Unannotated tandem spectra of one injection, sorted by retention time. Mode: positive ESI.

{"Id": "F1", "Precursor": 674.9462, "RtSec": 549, "mz": [161.085,201.155,202.101,217.183,233.179,241.208,253.201,269.723,302.215,337.095,342.923,365.131,374.873,488.301,546.387,569.438,627.476,640.443,640.696,640.946,641.452,641.955,642.445,642.952,646.011,651.419,654.934,671.014,671.503,671.802,671.962,672.001,672.441,672.609,672.952,674.941], "abundance": [0.092,0.077,0.119,0.080,0.103,0.077,0.084,0.096,0.080,0.165,0.092,0.142,0.084,0.080,0.084,0.092,0.138,1.000,0.119,0.341,0.264,0.119,0.088,0.080,0.092,0.100,0.115,0.088,0.100,0.084,0.088,0.161,0.080,0.107,0.080,0.126]}

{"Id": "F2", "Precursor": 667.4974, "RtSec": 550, "mz": [115.110,117.089,173.152,199.167,227.205,233.175,243.172,255.229,269.722,298.737,365.134,371.234,377.233,405.326,640.445,655.996,656.500,657.506,658.477,658.809,658.971,663.828,664.157,664.508,665.010,665.142,665.516,667.488], "abundance": [0.144,0.040,0.167,0.239,0.042,0.085,0.043,0.047,0.042,0.064,0.051,0.047,0.040,0.047,0.067,0.136,0.197,0.060,0.048,0.053,0.074,0.060,0.060,0.991,1.000,0.050,0.564,0.617]}

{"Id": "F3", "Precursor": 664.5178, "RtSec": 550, "mz": [115.111,117.090,173.152,174.156,175.133,199.170,231.194,233.174,234.179,289.232,298.735,328.264,371.246,405.318,445.314,640.944,655.508,655.998,656.492,656.832,657.005,658.475,658.808,658.977,659.477,661.463,661.837,662.500,664.509], "abundance": [0.047,0.077,0.091,0.025,0.018,0.048,0.033,0.040,0.020,0.022,0.018,0.021,0.019,0.023,0.018,0.023,0.018,0.096,0.077,0.018,0.018,0.023,0.017,0.017,0.025,0.019,0.024,0.040,1.000]}

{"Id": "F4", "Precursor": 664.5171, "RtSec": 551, "mz": [115.111,117.090,173.152,175.132,214.152,231.195,233.174,269.718,270.214,289.236,298.737,356.784,414.827,485.340,505.326,655.997,656.497,656.996,657.502,657.806,658.475,659.480,661.835,662.162,662.505,662.835,664.509], "abundance": [0.032,0.040,0.038,0.012,0.014,0.017,0.022,0.024,0.010,0.009,0.015,0.011,0.009,0.009,0.010,0.059,0.053,0.023,0.017,0.010,0.021,0.016,0.009,0.009,0.014,0.008,1.000]}

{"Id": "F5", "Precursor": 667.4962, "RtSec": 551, "mz": [115.075,115.112,117.089,159.137,173.153,174.156,175.132,231.194,233.174,269.719,298.738,311.216,327.759,330.237,356.784,357.281,655.996,656.497,656.997,657.496,658.473,658.977,659.477,664.510,665.012,665.513,667.488], "abundance": [0.022,0.090,0.039,0.026,0.086,0.035,0.041,0.073,0.027,0.023,0.047,0.021,0.029,0.021,0.021,0.020,0.114,0.088,0.054,0.029,0.033,0.030,0.045,1.000,0.857,0.507,0.697]}

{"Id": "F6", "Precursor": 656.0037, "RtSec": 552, "mz": [115.110,117.090,173.153,185.063,214.152,231.192,233.174,241.203,243.173,270.246,272.191,289.240,298.741,309.280,327.759,328.260,337.105,347.275,356.776,393.799,394.821,427.298,500.991,590.490,626.974,627.480,651.165,651.984,652.489,652.972,653.489,653.976,654.496,655.994], "abundance": [0.616,0.445,0.856,0.164,0.199,0.363,0.760,0.185,0.171,0.199,0.356,0.247,0.438,0.253,0.514,0.171,0.206,0.233,0.281,0.199,0.164,0.164,0.164,0.219,0.206,0.219,0.171,0.329,0.308,0.329,0.233,0.247,0.295,1.000]}

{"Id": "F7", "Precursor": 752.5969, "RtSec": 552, "mz": [135.103,167.036,173.152,199.170,206.134,214.155,227.200,228.202,231.192,251.266,255.233,266.851,269.714,272.193,273.191,283.262,289.238,291.225,293.217,295.260,299.246,347.276,414.440,429.287,558.889,571.922,591.447,602.439,618.126,640.441,669.455,670.952,677.954,688.482,705.498,752.588], "abundance": [0.042,0.047,0.061,0.066,0.042,0.037,1.000,0.163,0.043,0.035,0.051,0.050,0.043,0.065,0.035,0.108,0.075,0.047,0.035,0.035,0.042,0.048,0.040,0.051,0.037,0.038,0.037,0.037,0.038,0.061,0.060,0.056,0.038,0.047,0.038,0.709]}

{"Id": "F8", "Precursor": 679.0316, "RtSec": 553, "mz": [117.091,173.154,174.159,175.136,231.193,259.187,283.261,298.298,298.748,313.197,337.102,365.134,366.140,389.255,420.326,607.481,657.992,670.022,671.004,674.963,675.472,675.844,676.469,676.986,677.452,677.490,679.028], "abundance": [0.074,0.116,0.049,0.064,0.051,0.041,0.044,0.039,0.039,0.040,0.157,0.259,0.050,0.041,0.037,0.041,0.041,0.059,0.064,0.061,0.129,0.040,0.051,0.039,0.174,0.109,1.000]}

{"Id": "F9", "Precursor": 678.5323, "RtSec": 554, "mz": [115.075,115.111,117.091,173.152,174.157,231.195,232.198,233.173,337.102,365.133,366.136,554.433,656.004,670.007,671.014,674.758,674.898,674.971,675.475,675.850,675.976,676.094,676.477,676.580,676.983,678.526], "abundance": [0.026,0.051,0.024,0.068,0.029,0.035,0.021,0.029,0.046,0.086,0.019,0.021,0.021,0.045,0.021,0.019,0.018,0.206,0.142,0.035,0.100,0.017,0.055,0.026,0.023,1.000]}

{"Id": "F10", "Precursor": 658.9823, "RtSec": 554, "mz": [115.110,117.091,173.153,174.157,214.153,231.195,232.197,233.173,241.199,243.173,251.187,269.717,270.219,272.196,289.236,291.213,298.739,299.244,299.739,301.216,301.717,308.240,327.763,330.236,347.278,356.785,385.804,405.323,414.825,415.324,463.360,482.369,655.998,656.498,657.000,658.976], "abundance": [0.378,0.192,0.553,0.077,0.056,0.265,0.067,0.262,0.051,0.110,0.046,0.197,0.074,0.165,0.110,0.067,0.157,0.147,0.050,0.046,0.076,0.064,0.134,0.048,0.097,0.066,0.056,0.128,0.055,0.046,0.052,0.047,1.000,0.743,0.391,0.299]}

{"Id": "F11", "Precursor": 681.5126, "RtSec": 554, "mz": [115.111,117.090,173.154,174.157,175.127,199.169,255.230,289.237,327.761,337.105,365.133,405.317,551.329,640.954,655.990,656.497,670.015,670.511,671.014,675.517,675.841,677.459,677.875,677.955,678.462,678.526,678.962,679.028,679.158,679.461,679.527,679.669,681.503], "abundance": [0.037,0.043,0.066,0.028,0.027,0.022,0.022,0.034,0.031,0.042,0.092,0.022,0.024,0.022,0.029,0.024,0.054,0.062,0.033,0.046,0.027,0.048,0.022,0.034,0.027,0.952,0.041,1.000,0.027,0.057,0.402,0.030,0.350]}

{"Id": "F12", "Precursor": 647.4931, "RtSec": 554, "mz": [115.111,117.090,145.124,173.152,174.160,175.132,191.165,203.168,206.171,231.194,233.175,261.207,273.199,290.229,291.214,328.260,337.100,347.279,349.255,356.785,407.299,465.337,466.347,483.355,571.423,581.416,637.956,640.998,644.491,644.960,645.456,647.491], "abundance": [0.272,0.283,0.103,1.000,0.199,0.395,0.092,0.096,0.096,0.674,0.521,0.096,0.123,0.138,0.245,0.092,0.295,0.115,0.107,0.111,0.100,0.142,0.149,0.107,0.100,0.195,0.100,0.157,0.134,0.115,0.115,0.180]}

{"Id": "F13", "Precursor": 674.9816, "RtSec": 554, "mz": [115.111,117.090,173.154,231.195,291.215,365.135,503.295,505.840,506.336,656.509,666.466,667.458,670.011,670.474,670.516,670.967,671.469,671.976,672.487,672.992,674.975], "abundance": [0.148,0.097,0.287,0.093,0.107,0.111,0.081,0.075,0.061,0.105,0.103,0.059,0.164,0.065,0.123,0.137,0.263,0.158,0.119,0.107,1.000]}

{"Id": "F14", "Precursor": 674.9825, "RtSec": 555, "mz": [115.110,117.090,173.153,231.197,233.174,280.230,309.207,337.099,365.135,370.811,656.002,656.491,666.460,666.968,670.005,670.500,670.972,671.475,671.968,672.480,674.975], "abundance": [0.135,0.093,0.163,0.033,0.049,0.031,0.032,0.029,0.072,0.027,0.074,0.029,0.048,0.048,0.110,0.060,0.235,0.114,0.054,0.033,1.000]}

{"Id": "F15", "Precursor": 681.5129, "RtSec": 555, "mz": [117.090,173.153,231.192,233.173,365.135,366.134,670.009,670.510,677.452,677.953,678.456,678.526,678.662,678.964,679.027,679.529,681.507], "abundance": [0.037,0.071,0.030,0.028,0.045,0.025,0.042,0.036,0.055,0.060,0.071,0.851,0.022,0.027,1.000,0.319,0.296]}

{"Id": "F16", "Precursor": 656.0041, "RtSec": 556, "mz": [115.111,117.091,173.153,174.156,175.131,214.153,231.195,232.198,233.174,241.199,243.176,269.719,270.220,272.197,289.235,290.237,291.213,298.740,299.241,301.215,301.719,327.759,328.264,328.761,330.239,347.279,349.257,356.781,357.283,359.258,371.238,385.801,405.318,414.823,480.388,655.998], "abundance": [0.177,0.118,0.495,0.047,0.061,0.035,0.279,0.044,0.153,0.049,0.044,0.250,0.072,0.063,0.086,0.032,0.045,0.182,0.088,0.045,0.031,0.136,0.041,0.026,0.054,0.036,0.029,0.074,0.029,0.030,0.025,0.035,0.046,0.026,0.026,1.000]}

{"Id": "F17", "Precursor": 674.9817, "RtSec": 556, "mz": [115.111,116.113,117.091,157.120,173.154,231.197,233.173,280.186,289.233,309.200,309.282,446.268,519.333,666.467,666.959,667.464,670.006,670.467,670.517,670.970,671.471,671.615,671.975,672.611,674.975], "abundance": [0.106,0.025,0.072,0.029,0.168,0.045,0.054,0.025,0.027,0.024,0.028,0.024,0.026,0.074,0.094,0.043,0.106,0.037,0.044,0.243,0.165,0.025,0.106,0.029,1.000]}

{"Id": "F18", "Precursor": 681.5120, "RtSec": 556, "mz": [115.111,117.090,173.152,175.131,231.194,233.174,255.231,365.135,670.009,670.517,671.015,677.953,678.455,678.526,678.959,679.027,679.528,681.506], "abundance": [0.031,0.037,0.077,0.021,0.035,0.024,0.024,0.024,0.039,0.031,0.021,0.061,0.059,1.000,0.020,0.888,0.326,0.349]}

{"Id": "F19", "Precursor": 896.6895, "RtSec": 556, "mz": [115.110,117.090,133.085,146.110,157.120,173.152,174.157,175.135,186.122,195.144,217.177,227.201,231.194,233.181,272.204,307.268,311.208,349.259,669.465,669.968,670.472,677.498,679.450,771.389,812.092,812.592,813.098,814.573,815.073,815.568,816.074,894.356,894.513,894.703,895.013], "abundance": [0.261,0.351,0.150,0.124,0.111,0.744,0.150,0.256,0.124,0.115,0.120,0.128,0.479,0.107,0.115,0.120,0.133,0.150,0.128,0.192,0.115,0.120,0.107,0.111,0.269,0.423,0.158,0.684,1.000,0.419,0.372,0.162,0.141,0.115,0.115]}

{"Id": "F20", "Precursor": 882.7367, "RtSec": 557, "mz": [145.121,146.125,173.155,217.179,218.183,219.177,222.142,240.169,284.265,289.235,290.237,359.762,361.295,433.353,434.358,505.405,574.893,577.463,669.467,669.966,670.375,670.461,673.829,712.455,721.577,731.488,757.373,789.412,801.850,814.499,814.568,815.072,858.298,865.697,866.708,882.735], "abundance": [1.000,0.299,0.088,0.225,0.120,0.088,0.077,0.081,0.081,0.986,0.204,0.077,0.394,0.239,0.127,0.208,0.085,0.151,0.239,0.292,0.088,0.123,0.077,0.113,0.113,0.077,0.081,0.077,0.088,0.099,0.225,0.155,0.081,0.338,0.092,0.208]}

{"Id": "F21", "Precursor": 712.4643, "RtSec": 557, "mz": [190.901,194.145,207.109,243.071,244.154,308.255,365.136,365.779,367.359,369.882,377.194,444.341,484.285,513.294,657.423,668.873,669.465,669.550,669.902,669.965,670.469,670.968,671.456,697.426,699.433,702.007,709.163,709.412,709.464,709.520,709.867,710.025,710.316,710.525,710.955,712.454], "abundance": [0.072,0.069,0.072,0.065,0.090,0.072,0.118,0.078,0.069,0.072,0.100,0.065,0.093,0.072,0.097,0.065,1.000,0.078,0.065,0.738,0.424,0.203,0.087,0.072,0.065,0.069,0.075,0.109,0.075,0.187,0.069,0.137,0.075,0.087,0.069,0.196]}

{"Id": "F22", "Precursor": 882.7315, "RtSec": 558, "mz": [117.096,145.121,146.124,159.135,161.011,217.178,218.181,289.236,290.245,361.291,362.296,433.353,434.356,505.412,506.411,559.904,577.469,649.518,650.525,669.362,669.462,669.967,670.461,671.465,712.457,712.953,721.590,756.569,757.882,801.899,815.069,815.561,865.700,866.704,878.587,882.719], "abundance": [0.052,1.000,0.070,0.052,0.049,0.307,0.109,0.470,0.066,0.245,0.056,0.210,0.097,0.231,0.068,0.049,0.151,0.066,0.064,0.054,0.303,0.177,0.113,0.054,0.099,0.066,0.066,0.049,0.049,0.049,0.115,0.095,0.186,0.130,0.054,0.171]}

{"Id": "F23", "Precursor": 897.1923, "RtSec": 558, "mz": [115.110,117.090,134.118,173.152,174.154,176.134,231.192,255.228,289.234,429.285,669.463,669.959,677.985,812.094,812.587,813.092,813.587,814.108,814.569,815.075,815.571,816.079,816.575,892.668,894.594,895.331,895.522,895.666], "abundance": [0.599,0.340,0.123,0.731,0.123,0.193,0.179,0.302,0.193,0.226,0.476,0.387,0.123,0.207,0.354,0.236,0.165,0.156,1.000,0.556,0.561,0.292,0.123,0.123,0.137,0.179,0.170,0.137]}

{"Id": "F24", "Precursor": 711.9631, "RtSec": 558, "mz": [108.083,136.078,159.135,177.091,184.109,185.133,200.859,233.198,247.048,292.210,301.224,399.329,465.341,569.941,599.457,640.957,647.442,651.449,651.673,669.466,669.966,670.472,670.969,677.959,685.965,686.428,687.433,697.526,708.940,708.994,709.442,709.525,709.881,710.026,710.209,711.959], "abundance": [0.051,0.049,0.042,0.060,0.045,0.051,0.045,0.045,0.051,0.045,0.047,0.045,0.054,0.060,0.049,0.045,0.047,0.062,0.045,1.000,0.723,0.388,0.071,0.049,0.047,0.054,0.047,0.054,0.047,0.062,0.051,0.060,0.049,0.103,0.047,0.581]}

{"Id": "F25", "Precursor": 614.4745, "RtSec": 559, "mz": [117.090,173.153,175.132,214.146,232.191,233.173,269.720,270.223,272.204,283.263,296.272,298.740,299.243,300.241,307.742,320.725,327.759,330.251,330.743,347.282,356.783,357.296,365.790,397.781,501.883,541.892,577.445,577.962,578.438,580.445,595.360,598.454,607.819,609.099,611.425,612.464], "abundance": [0.698,0.755,0.396,0.434,0.415,0.887,0.415,0.868,0.434,0.660,0.472,0.755,0.472,0.415,0.509,0.453,1.000,0.528,0.434,0.434,0.812,0.453,0.472,0.453,0.415,0.415,0.642,0.472,0.490,0.472,0.490,0.528,0.453,0.434,0.434,0.736]}

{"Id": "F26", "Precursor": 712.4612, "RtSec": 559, "mz": [161.077,210.127,227.197,231.168,261.076,283.126,298.803,302.222,365.130,424.993,427.230,483.790,652.434,656.487,658.419,669.466,669.964,670.313,670.471,670.974,671.469,677.456,678.445,678.966,680.444,685.954,686.434,687.431,687.939,708.508,709.030,710.162,710.579,712.457], "abundance": [0.143,0.087,0.094,0.079,0.083,0.079,0.113,0.117,0.102,0.094,0.091,0.083,0.079,0.094,0.083,1.000,0.630,0.094,0.294,0.241,0.094,0.079,0.079,0.094,0.098,0.132,0.094,0.083,0.079,0.076,0.106,0.091,0.102,0.683]}

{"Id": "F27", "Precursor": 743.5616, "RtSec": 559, "mz": [157.120,175.132,192.942,244.166,273.202,291.222,315.180,328.264,334.929,665.016,665.506,667.488,668.074,669.462,669.966,670.465,670.977,677.460,680.461,690.972,711.951,712.433,712.587,725.488,730.450,735.049,736.033,739.416,739.923,740.540,740.933,741.021,741.523,741.935,742.012,743.560], "abundance": [0.170,0.094,0.076,0.079,0.083,0.090,0.079,0.083,0.079,0.076,0.090,0.126,0.076,0.625,1.000,0.213,0.152,0.097,0.079,0.083,0.076,0.083,0.083,0.076,0.079,0.101,0.105,0.116,0.141,0.087,0.148,0.206,0.213,0.162,0.123,0.516]}

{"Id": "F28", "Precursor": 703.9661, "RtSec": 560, "mz": [117.089,117.113,173.152,174.158,175.133,233.178,254.211,309.223,311.229,365.137,366.135,379.239,396.933,640.434,669.464,669.967,670.471,670.967,682.792,684.455,684.953,686.141,694.840,695.861,699.901,700.859,701.024,701.200,701.443,701.535,701.641,702.187,703.963], "abundance": [0.192,0.075,0.077,0.063,0.083,0.089,0.072,0.097,0.066,0.238,0.066,0.075,0.077,0.069,1.000,0.776,0.332,0.103,0.077,0.106,0.095,0.083,0.075,0.080,0.066,0.146,0.092,0.232,0.072,0.100,0.063,0.301,0.146]}

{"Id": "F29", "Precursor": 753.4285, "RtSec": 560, "mz": [87.048,113.134,117.090,127.145,129.091,156.080,173.159,185.127,214.155,260.931,271.221,337.765,436.310,438.318,594.744,595.326,664.094,669.465,669.840,669.966,670.071,670.468,670.967,671.611,673.467,677.958,680.995,711.945,731.423,734.415,742.005,750.498,750.586,751.199,751.552,751.615], "abundance": [0.037,0.033,0.077,0.045,0.035,0.038,0.060,0.040,0.047,0.035,0.038,0.040,0.037,0.037,0.040,0.037,0.038,1.000,0.045,0.915,0.035,0.470,0.090,0.037,0.037,0.042,0.035,0.042,0.037,0.043,0.042,0.057,0.053,0.033,0.060,0.038]}

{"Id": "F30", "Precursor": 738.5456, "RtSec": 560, "mz": [117.085,126.004,126.102,157.120,159.141,173.154,215.153,231.156,231.191,233.169,234.134,244.166,264.177,269.726,271.208,279.232,283.270,285.080,296.898,298.734,319.750,323.186,350.258,482.331,489.303,527.389,541.929,563.381,666.967,669.259,669.462,669.971,670.470,670.974,732.555,738.537], "abundance": [0.094,0.098,0.090,0.107,0.094,0.222,0.111,0.150,0.132,0.150,0.090,0.098,0.111,0.128,0.111,0.094,0.090,0.120,0.120,0.107,0.094,0.103,0.184,0.103,0.111,0.115,0.115,0.098,0.094,0.115,1.000,0.517,0.201,0.137,0.111,0.214]}

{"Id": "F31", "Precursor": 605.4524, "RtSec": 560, "mz": [115.111,173.155,174.155,231.197,234.183,243.172,269.715,299.239,327.764,347.284,351.286,380.952,406.316,521.205,555.078,563.374,598.457,598.783,599.771,600.106,600.435,601.751,603.789,605.446], "abundance": [0.160,0.198,0.198,0.152,0.105,0.160,0.113,0.117,0.187,0.105,0.113,0.101,0.144,0.117,0.105,0.113,0.311,0.311,0.156,0.385,0.206,0.105,0.245,1.000]}

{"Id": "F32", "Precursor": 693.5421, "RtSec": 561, "mz": [101.096,115.112,174.154,175.099,175.133,226.946,233.177,241.227,269.715,282.260,291.215,321.252,325.273,329.269,360.939,371.232,444.336,453.363,528.408,535.722,655.995,656.504,669.470,681.466,685.019,687.998,689.490,690.002,690.131,690.542,691.017,691.467,691.529], "abundance": [0.342,0.734,0.304,0.329,0.392,0.291,0.443,0.279,0.456,0.291,0.279,0.304,0.329,0.304,0.291,0.380,0.304,0.279,0.291,0.342,1.000,0.291,0.418,0.316,0.380,0.380,0.443,0.392,0.342,0.279,0.430,0.316,0.519]}

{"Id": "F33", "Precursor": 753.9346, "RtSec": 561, "mz": [157.107,173.152,204.149,209.070,227.198,242.182,269.710,322.911,353.217,356.777,357.300,365.136,437.344,496.351,544.821,546.642,569.395,582.694,588.491,667.502,669.462,669.965,670.059,670.466,670.963,671.472,677.964,679.455,683.462,711.939,713.468,728.909,750.961,751.578,751.851,752.050], "abundance": [0.049,0.093,0.053,0.062,0.060,0.060,0.058,0.058,0.051,0.049,0.049,0.080,0.069,0.053,0.053,0.049,0.053,0.051,0.051,0.053,1.000,0.597,0.055,0.410,0.157,0.071,0.049,0.051,0.060,0.073,0.049,0.049,0.049,0.129,0.051,0.157]}

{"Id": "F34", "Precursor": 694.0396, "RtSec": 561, "mz": [117.089,157.122,173.153,231.194,233.173,272.191,289.231,301.148,349.256,445.360,462.699,496.383,561.406,655.990,656.502,659.957,669.460,678.187,679.489,685.015,685.524,690.009,690.487,691.410,691.543,692.010,692.449,692.534,694.033], "abundance": [0.116,0.109,0.211,0.078,0.126,0.105,0.071,0.059,0.074,0.057,0.064,0.062,0.055,0.081,0.088,0.057,0.112,0.057,0.055,0.152,0.064,0.090,0.064,0.064,0.085,0.064,0.071,0.283,1.000]}

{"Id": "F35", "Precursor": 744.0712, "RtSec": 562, "mz": [137.098,157.119,173.154,175.093,221.141,232.185,271.178,302.204,309.287,337.112,417.323,429.271,551.903,665.018,668.472,669.467,669.956,670.476,677.736,686.439,689.463,698.435,726.946,735.031,738.492,739.888,740.555,740.615,741.017,741.134,741.215,741.428,741.524,741.618,742.037,742.543], "abundance": [0.247,0.435,0.353,0.282,0.259,0.259,0.282,0.259,0.506,0.306,0.294,0.259,0.271,0.353,0.247,1.000,0.670,0.447,0.259,0.259,0.282,0.259,0.247,0.341,0.294,0.282,0.529,0.282,0.459,0.506,0.259,0.282,0.717,0.423,0.388,0.365]}

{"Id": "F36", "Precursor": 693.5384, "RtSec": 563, "mz": [115.075,115.112,117.089,118.092,173.152,174.154,175.134,214.155,217.180,231.195,233.170,369.258,371.241,372.245,387.281,685.014,685.518,686.020,686.517,688.503,690.453,690.540,691.183,691.514,692.016,693.529], "abundance": [0.034,0.040,0.071,0.025,0.101,0.017,0.030,0.044,0.019,0.040,0.029,0.020,0.020,0.020,0.023,0.073,0.076,0.034,0.020,0.020,0.021,0.021,0.038,0.030,0.020,1.000]}

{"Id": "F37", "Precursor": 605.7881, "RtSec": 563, "mz": [115.111,117.092,173.154,214.153,231.189,233.174,269.716,270.219,298.742,301.217,387.283,417.993,598.115,598.455,598.783,598.959,599.119,599.770,600.108,600.443,601.754,603.794,604.135,605.780], "abundance": [0.140,0.143,0.507,0.160,0.173,0.163,0.133,0.123,0.160,0.230,0.197,0.130,0.267,0.227,0.247,0.183,0.183,0.270,0.447,0.287,0.203,0.377,0.650,1.000]}

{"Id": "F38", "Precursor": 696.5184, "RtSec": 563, "mz": [115.077,115.111,117.089,117.113,173.152,175.131,231.195,232.197,233.172,269.718,289.241,293.295,327.755,371.245,487.325,669.464,669.981,685.018,685.520,686.021,687.485,687.992,693.185,693.530,694.034,694.355,694.534,696.510], "abundance": [0.024,0.079,0.034,0.021,0.200,0.049,0.044,0.038,0.061,0.050,0.023,0.021,0.025,0.025,0.023,0.031,0.023,0.078,0.066,0.038,0.027,0.031,0.024,1.000,0.848,0.029,0.441,0.560]}

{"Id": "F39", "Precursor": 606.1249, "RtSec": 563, "mz": [115.111,117.091,173.152,175.131,231.194,233.173,243.174,251.181,270.224,272.198,301.216,356.774,597.952,598.120,598.455,598.784,599.120,599.771,600.108,600.434,600.769,601.428,602.413,603.791,604.130,606.119], "abundance": [0.195,0.286,0.413,0.274,0.162,0.252,0.252,0.199,0.225,0.244,0.162,0.173,0.207,0.327,0.319,0.372,0.203,0.297,0.443,0.304,0.132,0.135,0.150,0.365,0.413,1.000]}

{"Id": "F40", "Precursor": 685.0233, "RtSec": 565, "mz": [115.110,117.089,173.153,174.156,175.131,231.193,232.197,233.170,269.717,289.233,298.741,301.215,327.760,357.275,359.258,359.765,385.798,395.323,415.322,486.347,627.475,675.835,676.179,676.513,678.492,681.459,681.515,681.860,682.007,682.180,682.525,682.831,683.173,683.502,685.016], "abundance": [0.354,0.213,0.542,0.114,0.128,0.354,0.072,0.087,0.203,0.139,0.178,0.091,0.081,0.085,0.079,0.072,0.112,0.101,0.095,0.068,0.070,0.070,0.083,0.085,0.077,0.087,0.193,0.228,0.112,0.201,0.137,0.428,0.397,0.296,1.000]}

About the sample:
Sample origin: Homo sapiens
Instrument: maXis
Material: skin swab
Study: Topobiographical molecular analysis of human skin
